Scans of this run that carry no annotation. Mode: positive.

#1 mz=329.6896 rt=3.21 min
  peak 89.0608 999
  peak 123.0434 61
  peak 133.0858 488
  peak 134.0896 68
  peak 144.0775 705
  peak 166.0900 422
  peak 177.1120 177
  peak 188.1036 335
  peak 221.1407 143
  peak 263.1061 57

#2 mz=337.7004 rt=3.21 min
  peak 89.0596 999
  peak 133.0853 618
  peak 144.0771 625
  peak 166.0910 556
  peak 177.1131 268
  peak 210.1169 225
  peak 233.0660 232
  peak 277.0971 253
  peak 315.1576 374
  peak 329.1875 519

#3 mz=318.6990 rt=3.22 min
  peak 80.0550 286
  peak 89.0598 965
  peak 102.0684 268
  peak 111.0722 99
  peak 124.0811 248
  peak 133.0857 999
  peak 134.0897 74
  peak 146.0932 123
  peak 155.1009 268
  peak 177.1125 370

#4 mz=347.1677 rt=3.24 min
  peak 131.0495 59
  peak 190.1341 82
  peak 200.1244 63
  peak 231.0820 59
  peak 268.2320 67
  peak 295.0950 155
  peak 322.0306 59
  peak 326.9183 57
  peak 345.1432 72
  peak 347.1646 999

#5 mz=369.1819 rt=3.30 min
  peak 133.0860 171
  peak 177.1097 51
  peak 188.1092 43
  peak 281.1166 43
  peak 309.1892 44
  peak 332.9774 51
  peak 333.1451 57
  peak 360.0044 49
  peak 367.2199 52
  peak 369.1841 999

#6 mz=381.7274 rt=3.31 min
  peak 89.0593 999
  peak 133.0856 447
  peak 144.0788 299
  peak 166.0903 714
  peak 177.1119 205
  peak 188.1015 252
  peak 210.1171 226
  peak 221.1366 139
  peak 232.1303 196
  peak 373.2133 405

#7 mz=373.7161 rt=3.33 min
  peak 89.0595 999
  peak 90.0607 154
  peak 133.0857 823
  peak 134.0884 104
  peak 144.0764 599
  peak 166.0903 631
  peak 173.0759 96
  peak 177.1125 272
  peak 188.1022 350
  peak 210.1180 256

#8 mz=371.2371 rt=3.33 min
  peak 89.0601 999
  peak 102.0674 138
  peak 124.0820 138
  peak 133.0855 770
  peak 144.0781 139
  peak 155.1013 211
  peak 166.0898 195
  peak 177.1116 475
  peak 199.1224 158
  peak 221.1420 151

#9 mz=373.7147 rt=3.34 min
  peak 89.0604 999
  peak 103.0411 88
  peak 133.0843 420
  peak 144.0782 233
  peak 158.0938 80
  peak 166.0903 561
  peak 177.1093 180
  peak 188.1046 293
  peak 210.1138 109
  peak 221.1411 96

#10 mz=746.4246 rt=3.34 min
  peak 246.9123 20
  peak 391.2314 27
  peak 501.1345 22
  peak 513.3349 22
  peak 535.5257 23
  peak 568.0117 22
  peak 728.7579 21
  peak 742.4762 21
  peak 743.3354 23
  peak 746.4227 999

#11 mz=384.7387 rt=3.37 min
  peak 80.0543 125
  peak 89.0600 989
  peak 102.0673 223
  peak 124.0820 103
  peak 133.0858 999
  peak 134.0907 61
  peak 146.0944 198
  peak 155.1002 406
  peak 177.1120 477
  peak 199.1252 84

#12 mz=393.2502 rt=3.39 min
  peak 89.0597 999
  peak 133.0853 755
  peak 144.0781 136
  peak 155.0943 144
  peak 166.0883 135
  peak 177.1123 471
  peak 178.1154 94
  peak 188.1019 188
  peak 199.1264 163
  peak 221.1389 184

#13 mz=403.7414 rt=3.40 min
  peak 89.0608 999
  peak 133.0855 747
  peak 144.0775 371
  peak 166.0902 676
  peak 173.0785 235
  peak 177.1115 550
  peak 188.1012 266
  peak 232.1278 250
  peak 395.2298 389
  peak 395.7296 273

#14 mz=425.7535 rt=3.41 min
  peak 89.0592 999
  peak 133.0853 832
  peak 144.0781 161
  peak 166.0899 240
  peak 177.1121 286
  peak 188.1022 412
  peak 210.1166 234
  peak 276.1552 163
  peak 417.2413 635
  peak 417.7379 193

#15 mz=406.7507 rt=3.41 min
  peak 80.0549 153
  peak 89.0608 999
  peak 102.0664 175
  peak 124.0802 129
  peak 131.0697 107
  peak 133.0851 885
  peak 146.0924 152
  peak 155.1003 390
  peak 177.1113 524
  peak 221.1368 178

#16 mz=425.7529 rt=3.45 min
  peak 89.0612 880
  peak 103.0396 163
  peak 133.0876 999
  peak 144.0774 208
  peak 166.0896 306
  peak 177.1130 286
  peak 188.1057 239
  peak 232.1288 327
  peak 406.2388 217
  peak 417.2474 425

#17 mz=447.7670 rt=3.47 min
  peak 89.0600 548
  peak 133.0854 999
  peak 144.0774 193
  peak 166.0896 272
  peak 177.1128 325
  peak 188.1062 273
  peak 210.1118 213
  peak 232.1306 350
  peak 439.2571 514
  peak 439.7540 286

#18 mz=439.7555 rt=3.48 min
  peak 89.0600 999
  peak 131.0683 124
  peak 133.0848 714
  peak 144.0782 168
  peak 166.0911 344
  peak 177.1123 372
  peak 188.1025 472
  peak 210.1149 309
  peak 221.1357 166
  peak 232.1280 228

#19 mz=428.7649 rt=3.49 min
  peak 80.0540 150
  peak 87.0465 119
  peak 89.0605 747
  peak 102.0675 132
  peak 124.0779 135
  peak 131.0728 117
  peak 133.0851 999
  peak 134.0896 119
  peak 177.1127 562
  peak 199.1263 300

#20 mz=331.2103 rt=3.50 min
  peak 177.0670 19
  peak 177.1092 19
  peak 219.1406 23
  peak 227.2086 26
  peak 268.0690 19
  peak 312.1111 20
  peak 324.0056 25
  peak 329.1447 21
  peak 329.1926 119
  peak 331.2090 999

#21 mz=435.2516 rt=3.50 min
  peak 89.0596 999
  peak 102.0676 334
  peak 103.0375 351
  peak 133.0867 965
  peak 155.0979 464
  peak 177.1111 569
  peak 199.1223 205
  peak 221.1390 242
  peak 258.8146 160
  peak 282.2002 201

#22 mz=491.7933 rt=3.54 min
  peak 89.0597 862
  peak 133.0857 999
  peak 166.0912 391
  peak 177.1135 261
  peak 188.1042 247
  peak 232.1288 336
  peak 254.1395 448
  peak 472.2875 248
  peak 483.2818 517
  peak 483.7766 315

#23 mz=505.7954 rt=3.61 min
  peak 89.0600 706
  peak 124.0798 225
  peak 133.0855 999
  peak 144.0767 225
  peak 166.0888 370
  peak 177.1129 618
  peak 188.1042 391
  peak 210.1187 243
  peak 221.1396 270
  peak 232.1322 207

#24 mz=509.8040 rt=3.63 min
  peak 89.0607 587
  peak 103.0381 262
  peak 133.0870 999
  peak 155.0976 156
  peak 173.0799 178
  peak 177.1115 297
  peak 190.1193 156
  peak 265.1625 165
  peak 502.8136 234
  peak 507.2620 159

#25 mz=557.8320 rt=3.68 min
  peak 89.0591 837
  peak 133.0857 887
  peak 177.1111 467
  peak 188.1012 323
  peak 232.1305 304
  peak 527.8133 207
  peak 546.8409 304
  peak 549.3174 999
  peak 549.8151 537
  peak 557.8336 790

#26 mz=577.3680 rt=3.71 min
  peak 89.0586 949
  peak 133.0858 999
  peak 144.0767 343
  peak 166.0906 312
  peak 177.1115 869
  peak 221.1382 343
  peak 568.8572 300
  peak 571.3359 896
  peak 571.8315 425
  peak 572.3466 264

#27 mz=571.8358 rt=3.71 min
  peak 89.0601 999
  peak 133.0858 655
  peak 144.0785 115
  peak 155.0968 127
  peak 166.0900 110
  peak 177.1148 527
  peak 188.1059 245
  peak 221.1375 167
  peak 232.1284 200
  peak 254.1437 218

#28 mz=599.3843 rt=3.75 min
  peak 89.0606 552
  peak 133.0856 999
  peak 166.0890 294
  peak 177.1150 471
  peak 221.1421 165
  peak 232.0976 165
  peak 590.8672 413
  peak 591.3707 387
  peak 593.3528 531
  peak 594.3510 229

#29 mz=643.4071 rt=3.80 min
  peak 89.0606 999
  peak 131.0715 242
  peak 133.0882 779
  peak 177.1122 709
  peak 221.1386 260
  peak 265.1720 271
  peak 634.8945 701
  peak 635.3951 380
  peak 637.3668 420
  peak 643.4108 842

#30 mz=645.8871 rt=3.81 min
  peak 89.0602 563
  peak 131.0683 173
  peak 133.0854 879
  peak 177.1137 383
  peak 265.1665 217
  peak 635.3983 199
  peak 637.3687 361
  peak 638.3732 173
  peak 643.4125 509
  peak 645.8887 999

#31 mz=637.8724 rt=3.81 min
  peak 89.0608 795
  peak 102.0706 211
  peak 133.0857 999
  peak 177.1118 721
  peak 221.1398 422
  peak 232.1327 322
  peak 240.0547 181
  peak 275.9683 181
  peak 295.6869 181
  peak 612.8776 194

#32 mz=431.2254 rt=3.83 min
  peak 80.0552 75
  peak 89.0608 290
  peak 102.0672 46
  peak 124.0797 49
  peak 133.0856 261
  peak 146.0950 51
  peak 155.1025 130
  peak 177.1102 118
  peak 221.1351 65
  peak 431.2258 999

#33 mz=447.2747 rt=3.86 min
  peak 80.0539 155
  peak 89.0617 498
  peak 102.0681 310
  peak 124.0826 263
  peak 133.0871 999
  peak 146.0975 233
  peak 155.0999 299
  peak 177.1109 523
  peak 221.1392 294
  peak 445.2074 600

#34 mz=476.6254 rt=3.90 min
  peak 80.0553 244
  peak 89.0601 999
  peak 102.0671 246
  peak 124.0800 172
  peak 133.0853 779
  peak 155.0995 379
  peak 177.1115 572
  peak 188.1046 77
  peak 199.1272 170
  peak 221.1385 133

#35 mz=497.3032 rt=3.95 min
  peak 89.0597 435
  peak 124.0802 385
  peak 133.0855 534
  peak 168.1068 196
  peak 177.1112 702
  peak 188.1042 209
  peak 215.1293 999
  peak 221.1355 269
  peak 243.1484 169
  peak 479.2850 320

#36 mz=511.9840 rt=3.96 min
  peak 80.0549 321
  peak 89.0597 670
  peak 102.0694 550
  peak 133.0870 999
  peak 144.0771 287
  peak 155.0989 424
  peak 166.0897 340
  peak 177.1087 636
  peak 215.1288 949
  peak 221.1366 402

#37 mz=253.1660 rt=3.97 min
  peak 176.1112 31
  peak 185.1108 58
  peak 191.1297 132
  peak 213.1434 195
  peak 226.1520 52
  peak 235.1553 356
  peak 243.1448 32
  peak 244.1606 530
  peak 245.1622 40
  peak 253.1680 999

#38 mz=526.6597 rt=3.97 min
  peak 87.0454 260
  peak 89.0600 999
  peak 124.0825 231
  peak 133.0850 852
  peak 146.0972 310
  peak 166.0915 250
  peak 177.1116 615
  peak 188.1026 239
  peak 215.1286 479
  peak 221.1392 484

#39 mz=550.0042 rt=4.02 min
  peak 87.0458 389
  peak 89.0593 669
  peak 102.0682 355
  peak 133.0849 999
  peak 146.0929 198
  peak 155.0996 249
  peak 177.1136 708
  peak 188.1014 199
  peak 199.1262 265
  peak 221.1387 270

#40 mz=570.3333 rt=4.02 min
  peak 89.0606 441
  peak 133.0864 999
  peak 155.0979 127
  peak 177.1134 331
  peak 188.1048 277
  peak 215.1296 244
  peak 221.1420 327
  peak 291.2033 108
  peak 567.2135 110
  peak 568.3665 138

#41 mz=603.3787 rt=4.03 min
  peak 89.0615 186
  peak 133.0849 142
  peak 180.1011 143
  peak 215.1273 999
  peak 216.1317 183
  peak 303.1733 180
  peak 567.3394 138
  peak 585.3444 90
  peak 586.3456 80
  peak 603.3782 192

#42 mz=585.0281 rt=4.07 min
  peak 80.0559 214
  peak 87.0422 160
  peak 89.0583 470
  peak 130.0723 149
  peak 133.0848 999
  peak 146.0900 146
  peak 177.1073 270
  peak 215.1259 371
  peak 221.1440 234
  peak 567.3299 234

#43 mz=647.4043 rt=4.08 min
  peak 89.0611 169
  peak 133.0855 189
  peak 177.1122 130
  peak 215.1271 999
  peak 216.1320 87
  peak 259.1541 127
  peak 611.3585 111
  peak 629.3767 249
  peak 630.3780 138
  peak 647.4006 393

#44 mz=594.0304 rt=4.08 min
  peak 87.0451 229
  peak 89.0603 683
  peak 102.0672 239
  peak 133.0848 999
  peak 177.1118 468
  peak 221.1414 288
  peak 345.1814 402
  peak 470.2740 430
  peak 591.3430 288
  peak 592.3146 267

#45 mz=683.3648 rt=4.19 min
  peak 126.0912 192
  peak 194.1184 322
  peak 204.1001 157
  peak 266.1032 605
  peak 293.1862 313
  peak 303.1696 637
  peak 319.1939 189
  peak 391.1855 999
  peak 392.1875 269
  peak 683.3679 247

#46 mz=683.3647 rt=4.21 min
  peak 194.1172 705
  peak 204.1010 296
  peak 266.1023 994
  peak 267.1057 352
  peak 293.1854 420
  peak 303.1708 869
  peak 319.2011 541
  peak 391.1875 999
  peak 392.1894 445
  peak 683.3673 427

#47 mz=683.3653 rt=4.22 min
  peak 194.1184 277
  peak 204.1027 181
  peak 266.1012 718
  peak 293.1854 364
  peak 303.1689 404
  peak 319.1980 319
  peak 329.1864 272
  peak 391.1851 999
  peak 392.1875 210
  peak 683.3638 345

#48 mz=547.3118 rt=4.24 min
  peak 87.0452 92
  peak 89.0596 64
  peak 133.0856 98
  peak 177.1131 133
  peak 376.2263 85
  peak 422.2491 166
  peak 424.2628 75
  peak 544.3488 80
  peak 545.3455 74
  peak 547.3105 999

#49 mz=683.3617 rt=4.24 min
  peak 178.0855 177
  peak 250.1059 150
  peak 266.1017 999
  peak 267.1003 190
  peak 293.1791 183
  peak 303.1700 679
  peak 304.1780 140
  peak 391.1867 566
  peak 392.1901 239
  peak 683.3584 266

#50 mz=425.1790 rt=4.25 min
  peak 117.0911 118
  peak 126.0901 69
  peak 233.1717 78
  peak 261.0603 71
  peak 273.1463 69
  peak 309.2383 74
  peak 331.2189 67
  peak 366.1618 108
  peak 401.0588 86
  peak 425.1793 999

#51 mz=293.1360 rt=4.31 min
  peak 115.0393 128
  peak 133.0674 128
  peak 143.0905 107
  peak 229.1162 100
  peak 233.1161 239
  peak 273.1914 128
  peak 273.2212 100
  peak 275.0192 107
  peak 277.2280 121
  peak 293.1368 999

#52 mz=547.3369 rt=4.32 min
  peak 89.0596 27
  peak 133.0871 38
  peak 180.0993 24
  peak 299.1737 24
  peak 300.1863 46
  peak 355.2085 25
  peak 385.2446 24
  peak 404.2380 44
  peak 487.3140 51
  peak 547.3342 999

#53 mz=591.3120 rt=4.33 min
  peak 177.1106 100
  peak 199.1365 222
  peak 299.1387 389
  peak 334.1894 132
  peak 406.2101 132
  peak 466.2324 999
  peak 467.2404 228
  peak 468.2396 107
  peak 589.2957 162
  peak 591.3113 534

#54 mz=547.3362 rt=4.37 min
  peak 177.0921 26
  peak 243.1676 26
  peak 299.1778 55
  peak 300.1841 68
  peak 360.2151 43
  peak 386.2446 33
  peak 429.2696 50
  peak 443.2851 33
  peak 487.3177 42
  peak 547.3348 999

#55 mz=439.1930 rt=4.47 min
  peak 133.0838 149
  peak 135.1172 89
  peak 183.1043 102
  peak 199.1341 159
  peak 295.1609 94
  peak 311.0283 110
  peak 355.0873 110
  peak 379.1872 164
  peak 380.1856 102
  peak 439.1963 999

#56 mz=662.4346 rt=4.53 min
  peak 89.0603 189
  peak 133.0844 154
  peak 143.1083 999
  peak 186.1117 123
  peak 399.1128 123
  peak 582.2931 99
  peak 643.3888 135
  peak 659.1975 132
  peak 660.4021 102
  peak 662.4368 851

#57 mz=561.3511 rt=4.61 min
  peak 80.9481 118
  peak 236.7903 115
  peak 238.1334 112
  peak 371.9044 154
  peak 441.2713 151
  peak 487.3090 124
  peak 558.8281 118
  peak 559.3090 121
  peak 559.6649 148
  peak 561.3506 999

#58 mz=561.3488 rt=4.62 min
  peak 81.0758 132
  peak 121.1009 109
  peak 159.1158 165
  peak 261.1545 122
  peak 326.7688 135
  peak 333.2246 125
  peak 439.0656 112
  peak 471.2431 112
  peak 559.3328 178
  peak 561.3495 999

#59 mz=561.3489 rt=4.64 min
  peak 124.0778 100
  peak 133.0872 242
  peak 159.1195 133
  peak 177.1102 153
  peak 197.2147 121
  peak 261.1544 106
  peak 288.1877 165
  peak 455.2898 118
  peak 559.2960 139
  peak 561.3491 999

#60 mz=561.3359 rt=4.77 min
  peak 117.0954 806
  peak 133.0859 964
  peak 133.1043 596
  peak 151.1564 648
  peak 199.1369 666
  peak 231.1346 771
  peak 243.8190 614
  peak 389.2011 999
  peak 404.2425 701
  peak 541.3973 631

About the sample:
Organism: Homo sapiens
Mass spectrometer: maXis
Study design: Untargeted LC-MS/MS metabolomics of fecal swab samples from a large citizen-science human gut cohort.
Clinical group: unhealthy (not otherwise specified)
Extract: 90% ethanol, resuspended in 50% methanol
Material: feces
Dataset: AmericanGut3K dataset
